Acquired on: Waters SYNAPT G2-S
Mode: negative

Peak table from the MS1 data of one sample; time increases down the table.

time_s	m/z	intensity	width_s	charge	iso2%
435	556.329	1.0e3	4	1	-
435	577.206	9.1e2	4	-	-
435	645.193	5.9e2	5	-	-
435	263.878	5.8e2	11	-	-
435	224.939	5.4e2	27	-	-
435	232.924	4.7e2	33	-	-
436	349.201	2.0e3	4	-	-
436	267.114	1.9e3	7	-	-
436	478.261	1.8e3	5	1	-
436	227.130	1.1e3	3	-	-
436	295.116	6.9e2	4	-	-
436	520.287	5.7e2	5	-	-
436	567.298	4.5e2	8	-	-
437	180.973	2.0e3	39	-	-
437	645.325	1.9e3	3	-	-
437	130.966	1.7e3	39	-	-
437	521.311	1.5e3	6	1	-
437	663.336	1.3e3	9	1	-
437	583.255	1.2e3	6	1	-
437	146.961	9.6e2	29	-	-
437	485.256	9.2e2	4	-	-
437	265.874	4.7e2	11	-	-
437	462.287	4.3e2	5	-	-
437	450.882	4.0e2	25	-	-
438	569.331	3.2e3	5	-	-
438	562.312	2.7e3	12	-	-
438	729.344	8.9e2	3	-	-
438	337.038	7.1e2	13	-	-
438	513.139	6.2e2	6	-	-
438	651.247	4.8e2	4	-	-
438	446.905	4.3e2	34	-	-
439	270.134	3.7e3	5	-	-
439	549.303	2.0e3	5	1	-
439	338.121	1.8e3	5	-	-
439	459.164	1.0e3	5	-	-
439	538.319	9.2e2	13	-	-
439	307.117	4.3e2	26	-	-
439	731.321	4.3e2	11	-	-
441	313.119	4.0e3	7	-	-
441	197.118	1.2e3	5	-	-
441	335.100	9.8e2	5	-	-
441	540.298	6.8e2	5	-	-
441	304.913	5.6e2	38	-	-
441	351.218	4.9e2	11	-	-
441	102.957	4.3e2	21	-	-
441	542.279	4.1e2	22	-	-
442	503.188	2.7e3	5	-	-
442	597.226	1.3e3	4	-	-
442	501.283	1.1e3	9	-	-
442	527.267	6.6e2	7	1	-
442	853.317	6.2e2	10	1	-
442	183.140	4.4e2	9	-	-
442	323.112	4.4e2	7	-	-
443	529.282	2.2e3	7	1	-
443	473.326	2.2e3	6	1	-
443	785.330	1.6e3	6	-	-
443	535.326	1.4e3	11	1	-
443	330.137	1.1e3	5	-	-
443	378.918	1.0e3	37	-	-
443	471.241	7.1e2	11	-	-
443	474.233	6.3e2	5	-	-
443	516.289	5.8e2	17	-	-
443	194.119	5.6e2	6	-	-
443	469.226	4.8e2	11	-	-
443	921.302	4.5e2	12	-	-
443	452.256	4.2e2	15	-	-
444	415.234	9.5e2	3	-	-
444	653.294	8.1e2	7	-	-
444	582.272	7.3e2	15	-	-
444	597.269	4.0e2	6	-	-
445	647.341	4.1e3	4	1	-
445	379.175	1.8e3	4	-	-
445	715.328	1.8e3	4	-	-
445	585.270	1.4e3	6	-	-
445	347.186	1.2e3	25	-	-
445	509.273	9.0e2	6	-	-
445	731.362	8.7e2	3	-	-
445	569.266	4.3e2	15	-	-
445	499.354	4.1e2	6	-	-
445	492.178	4.0e2	10	-	-
446	503.336	4.3e3	4	-	-
446	702.250	3.8e3	6	1	14
446	571.323	2.5e3	3	-	-
446	770.236	2.3e3	6	1	-
446	407.280	2.0e3	5	-	-
446	1019.564	1.5e3	4	1	-
446	297.116	1.5e3	6	2	-
446	508.145	1.4e3	4	-	-
446	556.247	1.3e3	6	1	57
446	480.278	1.2e3	8	1	-
446	838.223	1.1e3	6	1	-
446	628.246	9.3e2	6	1	-
446	545.277	9.2e2	8	1	-
446	696.231	8.8e2	4	-	-
446	327.136	8.3e2	3	-	-
446	661.320	7.1e2	5	-	-
446	487.341	6.8e2	5	-	-
446	906.208	5.9e2	5	1	-
446	213.033	4.3e2	4	-	-
446	832.208	4.1e2	4	-	-
447	533.309	2.6e3	6	1	-
447	475.265	8.4e2	12	-	-
447	365.232	8.0e2	4	-	-
447	610.301	5.7e2	9	-	-
447	351.179	4.6e2	8	-	-
447	764.217	4.2e2	8	-	-
448	510.288	2.6e3	6	-	-
448	304.118	2.6e3	4	-	-
448	469.279	2.4e3	3	-	-
448	310.163	2.0e3	4	-	-
448	559.248	1.6e3	4	-	-
448	663.335	1.3e3	10	-	-
448	545.311	9.8e2	8	-	-
448	627.236	7.6e2	6	-	-
448	549.299	6.6e2	11	-	-
449	675.336	3.4e3	5	1	-
449	569.309	1.4e3	5	-	-
449	357.083	9.0e2	4	-	-
449	417.214	4.1e2	8	-	-
450	335.101	4.5e3	5	-	-
450	543.298	3.1e3	5	-	-
450	729.343	2.4e3	6	1	-
450	663.370	2.2e3	5	1	-
450	269.130	1.9e3	6	1	-
450	403.087	1.5e3	5	-	-
450	485.326	1.4e3	5	-	-
450	271.155	1.0e3	5	-	-
450	371.242	5.8e2	7	-	-
450	611.285	5.6e2	6	-	-
450	375.181	4.9e2	7	-	-
450	508.267	4.8e2	9	-	-
452	621.325	3.9e3	4	1	-
452	375.275	3.7e3	6	1	-
452	316.947	2.2e3	39	-	-
452	689.310	1.5e3	6	-	-
452	476.246	1.3e3	10	1	-
452	443.261	1.2e3	6	-	-
452	519.331	1.1e3	6	-	-
452	374.165	7.0e2	6	-	-
452	371.245	6.1e2	7	-	-
453	485.290	4.4e3	6	1	-
453	486.164	3.5e3	7	1	-
453	517.316	2.7e3	5	1	-
453	547.289	2.6e3	5	1	-
453	508.145	1.6e3	6	-	-
453	459.165	1.1e3	6	-	-
453	530.128	8.9e2	7	-	-
453	568.288	8.7e2	8	-	-
453	394.167	8.5e2	6	-	-
453	466.227	5.6e2	12	-	-
453	583.266	4.6e2	11	-	-
454	554.314	1.9e3	4	1	-
454	568.273	1.6e3	9	-	-
454	494.191	1.3e3	6	-	-
454	372.184	9.8e2	5	-	-
454	667.273	7.9e2	11	-	-
454	503.300	7.4e2	24	-	-
454	633.363	4.7e2	9	-	-
454	582.237	4.6e2	12	-	-
455	599.286	2.8e3	8	1	11
455	279.019	1.5e3	5	-	-
455	560.266	1.0e3	5	-	-
455	521.270	4.0e2	4	-	-
456	149.061	3.1e3	4	-	-
456	344.153	2.9e3	5	1	-
456	217.048	2.8e3	3	-	-
456	557.307	2.0e3	6	1	-
456	329.233	1.8e3	5	-	-
456	363.218	1.2e3	3	-	-
456	397.219	6.6e2	7	-	-
456	457.293	6.2e2	4	-	-
456	519.774	4.7e2	8	-	-
456	677.349	4.3e2	18	-	-
457	637.294	2.5e3	4	-	-
457	563.285	1.9e3	3	-	-
457	586.298	1.7e3	5	-	-
457	482.293	1.3e3	5	1	-
457	517.280	1.1e3	5	-	-
457	238.078	4.2e2	44	-	-
458	545.272	3.9e3	7	1	-
458	555.292	3.5e3	5	1	-
458	421.220	1.1e3	4	-	-
458	208.097	7.3e2	4	-	-
458	325.126	7.1e2	21	-	-
458	534.292	5.8e2	6	-	-
459	353.113	2.0e3	8	-	-
459	443.082	9.9e2	8	-	-
459	78.959	9.3e2	8	-	-
459	381.191	9.1e2	12	-	-
459	330.173	4.6e2	5	-	-
459	511.069	4.5e2	9	-	-
460	905.533	4.6e3	6	-	-
460	443.170	4.0e3	4	-	-
460	515.299	3.4e3	7	1	-
460	537.236	3.1e3	5	-	-
460	973.519	2.7e3	6	-	-
460	503.267	2.1e3	5	-	-
460	747.214	1.9e3	4	1	-
460	556.331	1.6e3	9	1	-
460	403.248	1.5e3	4	-	-
460	673.212	1.2e3	8	-	-
460	519.291	1.1e3	7	-	-
460	448.305	8.3e2	8	-	-
460	815.203	8.3e2	8	-	-
460	583.286	6.5e2	12	-	-
460	741.198	5.9e2	5	-	-
460	669.203	5.4e2	7	-	-
460	468.240	5.3e2	7	-	-
460	417.191	4.2e2	13	-	-
460	525.272	4.1e2	11	-	-
461	478.262	3.0e3	7	1	-
461	605.225	1.8e3	9	-	-
461	349.201	1.6e3	4	-	-
461	601.214	6.8e2	7	-	-
461	291.164	6.1e2	11	-	-
461	542.273	4.3e2	9	-	-
461	492.245	4.2e2	8	-	-
461	535.220	4.1e2	8	-	-
463	471.310	4.2e3	5	1	15
463	571.323	3.6e3	5	1	-
463	387.147	3.0e3	6	1	-
463	373.259	2.3e3	5	-	-
463	783.313	1.4e3	5	-	-
463	534.282	4.7e2	15	-	-
463	582.269	4.3e2	34	-	-
464	332.135	1.7e3	39	-	-
464	291.121	1.1e3	3	-	-
464	601.323	5.0e2	9	-	-
464	663.374	4.7e2	6	-	-
464	514.776	4.3e2	25	-	-
465	661.357	2.5e3	4	1	-
465	568.329	2.3e3	5	1	-
465	562.280	2.1e3	5	-	-
465	241.145	1.2e3	4	-	-
465	520.281	1.1e3	20	-	-
465	485.325	1.1e3	5	1	-
465	499.305	1.0e3	4	-	-
465	729.345	9.6e2	4	1	-
465	553.316	8.7e2	4	-	-
465	646.332	6.0e2	7	-	-
465	309.130	5.1e2	11	-	-
465	271.210	4.3e2	7	-	-
466	211.134	1.4e3	5	-	-
467	523.281	3.0e3	5	-	-
467	512.770	4.3e2	21	-	-
468	515.120	1.4e3	4	-	-
468	566.286	1.2e3	28	-	-
468	526.286	8.5e2	17	1	-
468	1049.537	5.0e2	40	-	-
468	588.896	4.9e2	5	-	-
468	687.261	4.7e2	14	-	-
469	383.207	3.0e3	5	-	-
469	393.264	1.2e3	7	-	-
469	661.320	1.1e3	4	1	-
469	421.280	1.1e3	4	-	-
469	558.282	9.9e2	11	-	-
469	299.187	5.5e2	8	-	-
469	634.274	4.9e2	31	-	-
469	318.136	4.6e2	28	-	-
469	269.122	4.3e2	7	-	-
470	423.274	4.5e3	6	-	-
470	485.290	4.1e3	4	1	-
470	491.261	2.0e3	3	-	-
470	553.276	1.5e3	8	-	-
470	520.265	6.2e2	22	-	-
471	337.126	3.9e3	6	-	-
471	473.251	3.6e3	6	-	-
471	72.993	1.9e3	4	-	-
471	517.315	1.0e3	5	-	-
471	463.305	9.2e2	10	-	-
472	537.237	4.5e3	5	-	-
472	217.160	3.4e3	4	-	-
472	547.197	3.0e3	5	-	-
472	325.157	2.9e3	7	1	-
472	727.329	2.2e3	5	-	-
472	605.223	2.0e3	5	-	-
472	591.318	1.9e3	5	1	-
472	480.277	1.8e3	7	1	-
472	491.238	1.7e3	5	-	-
472	747.215	1.6e3	6	-	-
472	353.232	1.4e3	8	-	-
472	673.209	1.2e3	5	-	-
472	533.225	1.2e3	5	-	-
472	471.271	1.2e3	7	1	-
472	374.199	8.4e2	8	-	-
472	567.286	5.2e2	7	-	-
474	150.057	2.1e3	5	-	-
474	555.293	1.3e3	6	1	-
474	741.197	9.8e2	5	-	-
475	487.341	1.7e3	7	-	-
475	555.327	5.8e2	8	-	-
476	539.298	4.0e3	4	1	-
476	613.300	3.8e3	7	1	15
476	567.292	2.8e3	4	1	-
476	393.190	1.3e3	5	-	-
476	635.277	8.9e2	8	-	-
476	607.285	8.0e2	5	-	-
476	549.232	7.7e2	5	-	-
476	332.637	6.7e2	33	-	-
476	588.897	6.0e2	5	-	-
477	112.986	3.5e3	24	-	-
477	443.171	3.2e3	4	-	-
477	476.245	2.8e3	5	1	-
477	531.296	1.9e3	5	1	-
477	681.288	7.6e2	6	-	-
477	527.270	6.1e2	18	-	-
477	310.930	5.9e2	14	-	-
477	649.356	4.8e2	9	-	-
477	477.283	4.8e2	5	-	-
477	349.202	4.4e2	5	-	-
478	474.230	2.7e3	5	-	-
478	248.960	2.6e3	24	-	-
478	715.328	1.8e3	4	-	-
478	395.206	5.9e2	11	-	-
478	265.146	5.0e2	18	-	-
479	297.118	1.6e3	48	-	-
479	637.295	1.5e3	3	-	-
479	313.155	8.5e2	5	-	-
479	339.198	4.1e2	23	-	-
480	541.238	4.6e3	4	1	-
480	451.269	4.3e3	3	1	-
480	149.061	3.5e3	4	-	-
480	445.185	1.9e3	3	-	-
480	485.290	1.5e3	13	-	-
480	677.213	1.4e3	7	-	-
480	509.255	1.2e3	9	1	-
480	463.222	8.9e2	6	-	-
480	514.779	5.6e2	24	-	-
480	489.174	4.2e2	7	-	-
481	351.181	2.6e3	6	1	-
481	609.224	2.4e3	4	-	-
481	617.331	2.3e3	3	-	-
481	525.280	1.4e3	15	-	-
481	633.362	6.5e2	9	-	-
481	550.216	5.6e2	7	-	-
481	635.283	4.7e2	8	-	-
481	389.269	4.1e2	8	-	-
482	523.281	2.3e3	6	-	-
482	508.308	1.3e3	7	1	-
482	537.282	1.2e3	7	-	-
482	623.345	9.1e2	5	-	-
482	253.144	7.1e2	6	-	-
482	661.353	5.6e2	6	-	-
482	329.232	4.9e2	19	-	-
482	227.129	4.7e2	9	-	-
483	440.157	3.6e3	5	-	-
483	677.287	3.0e3	4	-	-
483	544.304	2.9e3	37	-	-
483	469.295	2.1e3	5	-	-
483	745.273	1.8e3	4	-	-
483	421.258	1.0e3	4	-	-
483	613.247	6.1e2	4	-	-
483	420.184	4.2e2	7	-	-
485	297.106	2.1e3	8	-	-
485	295.155	1.9e3	4	-	-
485	490.263	1.2e3	8	1	-
485	647.377	1.0e3	5	-	-
485	616.220	6.0e2	66	1	-
486	315.181	2.3e3	3	-	-
486	645.326	1.9e3	8	1	-
486	337.162	1.6e3	3	-	-
486	583.286	1.6e3	7	-	-
486	241.144	1.5e3	4	-	-
486	197.155	1.5e3	6	-	-
486	461.253	1.3e3	5	-	-
486	560.267	8.8e2	7	-	-
486	309.131	6.8e2	6	-	-
486	224.062	6.5e2	20	-	-
486	713.312	5.8e2	9	-	-
486	306.218	4.8e2	39	-	-
487	341.150	2.9e3	6	-	-
487	255.121	2.4e3	3	-	-
487	555.292	2.1e3	6	1	-
487	568.264	7.0e2	35	-	-
487	350.197	7.0e2	4	-	-
487	511.273	4.7e2	11	-	-
487	511.262	4.7e2	48	-	-
487	102.957	4.4e2	18	-	-
487	305.177	4.3e2	8	-	-
487	568.359	4.2e2	31	-	-
488	526.222	1.2e3	4	-	-
488	299.142	9.1e2	9	-	-
488	289.618	5.6e2	21	-	-
489	527.263	9.8e2	7	-	-
489	284.965	9.2e2	4	-	-
489	559.280	8.9e2	7	-	-
489	550.282	6.4e2	8	-	-
489	163.034	6.4e2	10	-	-
489	298.111	5.6e2	6	-	-
489	342.872	4.7e2	20	-	-
490	296.616	4.5e3	66	1	-
490	463.305	3.4e3	3	1	-
490	459.271	3.2e3	4	-	-
490	633.362	3.0e3	4	-	-
490	586.297	2.1e3	7	1	-
490	637.295	2.0e3	7	1	-
490	445.185	1.7e3	3	-	-
490	517.316	1.4e3	4	-	-
490	255.159	1.3e3	5	-	-
490	705.282	7.7e2	6	-	-
